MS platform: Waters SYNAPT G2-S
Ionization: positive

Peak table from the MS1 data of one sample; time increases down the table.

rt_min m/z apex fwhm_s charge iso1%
0.27 226.926 1.2e2 13 - -
0.40 156.964 3.2e2 21 - -
0.53 230.890 1.8e3 21 - -
0.79 159.078 1.7e3 17 - -
0.79 186.077 1.5e3 17 - -
0.79 200.092 1.3e3 17 - -
0.87 297.108 2.5e3 17 - -
0.87 142.939 2.1e3 17 - -
0.87 147.003 4.8e2 20 - -
0.93 349.140 1.4e3 16 - -
0.93 261.989 1.0e3 20 - -
0.93 332.113 9.4e2 16 - -
0.93 186.991 6.3e2 23 - -
1.01 350.124 1.3e3 16 - -
1.01 230.081 1.1e3 16 - -
1.01 230.981 1.1e3 16 - -
1.01 168.029 1.1e3 16 - -
1.07 163.087 2.3e3 16 - -
1.07 230.102 2.2e3 28 - -
1.07 199.022 1.8e3 31 - -
1.07 211.108 1.4e3 28 - -
1.07 268.970 1.2e3 15 - -
1.07 313.082 6.3e2 20 - -
1.07 341.026 6.2e2 23 - -
1.15 184.097 1.9e3 20 - -
1.15 303.071 1.7e3 20 - -
1.15 230.138 1.4e3 20 - -
1.15 122.027 1.2e3 20 - -
1.15 310.101 1.1e3 12 - -
1.15 267.078 7.6e2 25 - -
1.15 123.092 7.4e2 25 - -
1.15 121.076 6.6e2 20 - -
1.15 280.094 6.3e2 33 - -
1.15 359.037 6.1e2 31 - -
1.20 167.081 1.5e3 16 - -
1.20 185.068 1.2e3 12 - -
1.20 258.109 1.1e3 32 - -
1.20 311.124 9.4e2 28 - -
1.20 182.046 8.6e2 16 - -
1.20 269.161 7.0e2 25 - -
1.26 352.063 9.5e2 20 - -
1.26 113.964 9.5e2 48 - -
1.26 389.045 8.9e2 20 - -
1.26 268.104 8.8e2 20 - -
1.26 253.069 4.0e2 28 - -
1.26 214.125 3.0e2 20 - -
1.34 185.093 2.3e3 20 - -
1.34 129.055 2.1e3 20 - -
1.34 172.038 1.8e3 12 - -
1.34 185.042 1.6e3 16 - -
1.34 156.139 1.1e3 16 - -
1.34 300.051 8.3e2 16 - -
1.34 357.106 4.8e2 16 - -
1.34 276.180 4.1e2 15 - -
1.34 115.967 3.8e2 20 - -
1.34 304.083 3.7e2 20 - -
1.34 158.961 2.5e2 21 - -
1.40 143.082 2.3e3 20 - -
1.40 195.077 1.6e3 16 - -
1.40 171.064 1.2e3 28 - -
1.40 190.018 1.1e3 40 - -
1.40 125.060 7.1e2 25 - -
1.40 141.959 5.7e2 33 - -
1.40 177.959 3.2e2 20 - -
1.48 187.108 2.3e3 48 - -
1.48 148.040 1.9e3 20 - -
1.48 140.082 1.7e3 12 - -
1.48 199.059 1.5e3 32 - -
1.48 255.097 1.3e3 20 - -
1.48 251.138 1.2e3 28 - -
1.48 250.960 9.0e2 16 - -
1.48 365.044 8.9e2 20 - -
1.48 190.047 8.8e2 23 - -
1.48 206.997 6.4e2 28 - -
1.48 144.992 4.6e2 33 - -
1.48 126.971 3.7e2 31 - -
1.48 256.080 3.1e2 20 - -
1.53 159.065 2.2e3 16 - -
1.53 322.038 1.6e3 13 - -
1.53 423.088 1.5e3 13 - -
1.53 180.982 1.2e3 25 - -
1.53 429.097 1.1e3 21 - -
1.53 195.912 7.9e2 31 - -
1.61 169.061 1.8e3 20 - -
1.67 380.095 1.5e3 25 - -
1.67 251.010 7.9e2 15 - -
1.73 334.187 2.3e3 15 - -
1.73 223.107 2.3e3 32 - -
1.73 149.024 2.2e3 17 - -
1.73 158.081 1.8e3 17 - -
1.73 135.031 1.4e3 17 - -
1.81 126.055 2.2e3 20 - -
1.81 149.071 1.7e3 29 - -
1.81 163.088 1.5e3 45 - -
1.81 122.061 1.3e3 29 - -
1.87 135.045 2.3e3 32 - -
1.87 124.076 2.3e3 17 - -
1.87 222.113 2.2e3 32 - -
1.87 274.092 2.1e3 25 - -
1.87 241.069 1.9e3 13 - -
1.87 299.110 1.9e3 20 - -
1.87 165.102 1.8e3 34 - -
1.87 177.103 1.7e3 29 - -
1.87 233.092 1.7e3 25 - -
1.87 204.086 1.7e3 33 - -
1.87 293.112 1.6e3 25 - -
1.87 162.092 1.5e3 20 - -
1.95 266.103 2.4e3 24 - -
1.95 250.072 2.4e3 29 - -
1.95 250.107 2.1e3 58 - -
1.95 229.068 2.0e3 20 - -
1.95 145.064 1.9e3 34 - -
1.95 252.123 1.9e3 29 - -
1.95 264.124 1.9e3 20 - -
2.01 262.108 2.4e3 29 - -
2.01 270.134 2.3e3 16 - -
2.01 304.120 2.0e3 24 - -
2.01 199.095 1.7e3 61 - -
2.01 230.082 1.4e3 34 - -
2.01 396.130 1.4e3 46 - -
2.09 257.099 2.2e3 24 - -
2.09 133.065 2.2e3 54 - -
2.09 234.113 2.0e3 25 - -
2.09 246.113 1.5e3 29 - -
2.09 301.085 1.5e3 33 - -
2.09 241.119 1.2e3 29 - -
2.15 121.065 2.5e3 54 - -
2.15 189.091 2.3e3 12 - -
2.15 273.076 2.3e3 34 - -
2.15 183.065 2.2e3 29 - -
2.15 137.097 1.4e3 61 - -
2.15 382.114 1.3e3 46 - -
2.21 343.138 2.3e3 32 - -
2.21 161.096 2.2e3 20 - -
2.21 161.060 1.8e3 46 - -
2.29 276.125 1.7e3 46 - -
2.35 469.204 2.0e3 46 - -
2.35 209.154 1.8e3 49 - -
2.35 117.034 1.7e3 20 - -
2.35 168.081 1.5e3 20 - -
2.43 280.118 2.3e3 53 - -
2.43 221.117 1.3e3 32 - -
2.43 443.153 1.2e3 32 - -
2.43 351.142 1.1e3 42 - -
2.49 405.172 2.1e3 25 - -
2.49 203.069 1.8e3 12 - -
2.49 189.128 1.6e3 45 - -
2.49 161.133 1.3e3 49 - -
2.49 424.162 1.2e3 29 - -
2.49 283.152 1.2e3 37 - -
2.49 433.110 8.6e2 61 - -
2.57 371.131 1.9e3 41 - -
2.57 441.137 1.9e3 61 - -
2.57 261.072 1.7e3 15 - -
2.57 148.076 1.5e3 41 - -
2.57 453.172 1.1e3 42 - -
2.57 281.136 1.0e3 32 - -
2.57 260.129 8.8e2 29 - -
2.63 259.097 1.5e3 24 - -
2.63 231.102 1.5e3 33 - -
2.63 187.111 1.5e3 20 - -
2.63 141.018 1.4e3 33 - -
2.63 279.121 1.2e3 52 - -
2.63 163.112 1.2e3 44 - -
2.63 277.068 9.0e2 44 - -
2.69 238.108 2.4e3 24 - -
2.69 201.164 1.8e3 25 - -
2.69 211.095 1.6e3 32 - -
2.69 225.149 1.1e3 20 - -
2.69 401.178 7.1e2 29 - -
2.77 159.117 1.7e3 69 - -
2.77 173.133 1.2e3 74 - -
2.77 175.149 1.1e3 37 - -
2.77 175.075 1.1e3 32 - -
2.77 267.158 9.7e2 61 - -
2.77 189.164 6.9e2 32 - -
2.77 237.149 6.0e2 29 - -
2.83 128.063 1.2e3 45 - -
2.83 141.070 1.0e3 33 - -
2.83 143.086 6.9e2 45 - -
2.83 339.141 6.6e2 32 - -
2.91 219.101 1.7e3 53 - -
2.91 301.112 1.5e3 20 - -
2.91 301.073 6.8e2 45 - -
2.91 425.104 5.8e2 24 - -
2.91 349.128 4.6e2 57 - -
2.97 295.151 1.8e3 54 - -
2.97 151.112 1.6e3 37 - -
2.97 307.153 1.4e3 32 - -
2.97 429.172 1.3e3 40 - -
2.97 325.163 1.2e3 44 - -
2.97 337.163 1.1e3 17 - -
2.97 111.081 9.2e2 52 - -
2.97 289.104 7.2e2 65 - -
2.97 251.164 5.6e2 57 - -
2.97 178.087 5.5e2 45 - -
3.05 287.125 2.3e3 37 - -
3.05 327.104 2.0e3 37 - -
3.05 467.154 1.5e3 15 - -
3.05 253.143 1.2e3 28 - -
